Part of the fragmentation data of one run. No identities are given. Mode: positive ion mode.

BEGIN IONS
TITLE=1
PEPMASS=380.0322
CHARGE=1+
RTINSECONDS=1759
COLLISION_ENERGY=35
310.1515 10
311.1777 37
312.0140 100
END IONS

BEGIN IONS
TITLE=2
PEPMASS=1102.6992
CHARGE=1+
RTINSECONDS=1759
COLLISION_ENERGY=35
339.1688 9
485.1971 18
486.2280 24
487.1597 6
504.1456 8
607.2354 12
608.2926 16
632.6053 4
647.2532 23
648.3022 20
665.2163 71
666.1871 100
892.3608 6
893.4297 5
989.5011 5
1043.8547 9
1044.5596 21
1084.4374 42
END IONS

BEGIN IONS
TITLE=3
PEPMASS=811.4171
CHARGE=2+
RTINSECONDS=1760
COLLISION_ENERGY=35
666.1396 23
666.9828 6
680.0518 70
680.9062 16
722.2813 9
722.9529 16
727.6376 6
736.5444 100
737.5367 25
788.1092 18
793.4045 13
1065.4417 9
1066.4441 9
1164.4810 22
1165.4482 17
1166.5132 6
1221.4050 11
1222.3894 11
END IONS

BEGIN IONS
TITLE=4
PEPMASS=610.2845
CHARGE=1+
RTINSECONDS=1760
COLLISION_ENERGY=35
174.1369 4
195.1030 18
236.1267 9
348.2493 3
365.2447 14
366.2493 7
368.1235 12
397.2491 100
398.2000 26
413.2417 3
434.1169 3
436.0284 13
437.1838 2
448.1387 99
449.1546 25
577.1959 24
578.2849 8
592.2460 3
END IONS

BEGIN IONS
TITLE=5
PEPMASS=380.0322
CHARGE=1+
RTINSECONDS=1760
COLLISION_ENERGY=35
310.0742 9
311.1106 33
311.9304 100
END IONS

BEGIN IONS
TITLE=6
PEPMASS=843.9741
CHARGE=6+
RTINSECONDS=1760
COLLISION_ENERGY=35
685.1381 17
685.8337 11
732.9897 14
741.6149 32
742.4352 23
790.7654 11
814.4758 100
877.7905 14
895.1233 74
895.8149 42
903.5861 27
910.6328 13
923.4844 16
972.8238 26
991.7166 44
992.4052 24
1085.5038 90
1086.2769 20
END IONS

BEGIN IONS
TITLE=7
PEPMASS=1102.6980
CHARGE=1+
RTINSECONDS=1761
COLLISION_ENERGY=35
339.0610 7
485.2553 10
486.2324 18
487.2402 8
514.2035 4
607.2196 7
608.1925 10
633.3384 5
647.2357 20
648.2678 29
665.2562 63
666.3356 100
860.2921 5
892.3239 6
893.4225 8
971.3757 7
1044.4626 35
1084.5526 45
END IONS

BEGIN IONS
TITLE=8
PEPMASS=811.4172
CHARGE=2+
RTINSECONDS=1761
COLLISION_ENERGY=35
666.0523 46
679.6784 63
680.5154 80
722.5724 28
727.6638 11
736.2728 98
736.9877 100
787.7241 16
788.4564 25
793.2119 9
794.0177 8
994.3934 10
1065.4126 16
1066.4690 11
1164.4843 31
1165.4734 23
1221.4745 18
1222.5002 17
END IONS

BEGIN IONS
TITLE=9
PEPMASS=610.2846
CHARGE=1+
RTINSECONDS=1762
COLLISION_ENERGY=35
174.1690 3
195.0921 18
196.0838 2
224.0835 3
236.2162 11
365.1893 15
366.1555 5
368.2304 10
397.2328 94
398.3127 24
434.2121 3
436.1439 12
437.0980 3
448.1632 100
449.2141 28
577.2006 24
578.2142 9
592.2874 4
END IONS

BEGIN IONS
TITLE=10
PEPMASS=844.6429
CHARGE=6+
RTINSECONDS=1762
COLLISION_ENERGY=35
685.2226 17
685.8642 12
732.8771 13
741.7438 32
742.4371 17
814.5302 100
877.8723 21
895.3681 84
903.5847 31
923.3694 16
951.4639 13
972.6182 18
991.5987 35
992.2513 29
1072.7146 13
1085.0603 25
1085.7997 100
1193.3274 20
END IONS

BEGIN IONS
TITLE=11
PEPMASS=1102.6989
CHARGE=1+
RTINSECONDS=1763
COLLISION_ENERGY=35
339.2400 9
485.1826 18
486.1916 24
487.2209 6
504.2122 6
607.2791 7
608.2588 13
633.3340 6
647.2264 18
648.2751 28
665.2457 67
666.2566 100
892.1301 6
893.3586 7
971.4238 7
1043.5891 7
1044.4556 29
1084.6448 42
END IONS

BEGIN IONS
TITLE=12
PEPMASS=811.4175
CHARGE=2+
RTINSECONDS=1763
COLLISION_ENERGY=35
666.0644 23
667.0189 5
680.0687 70
680.9719 10
722.2670 9
723.0078 13
727.6578 6
736.5102 100
737.3818 19
788.1057 19
793.0615 6
994.3745 5
1065.2983 11
1066.3378 6
1164.4241 18
1165.4564 15
1221.4733 10
1222.4874 7
END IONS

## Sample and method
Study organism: Spinacia oleracea
Mass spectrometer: LTQ-FT (Thermo Fisher Scientific)
Run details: tissue: leaf; cultivar: Nihon; treatment: no film; organism: Spinacia oleracea
Accession: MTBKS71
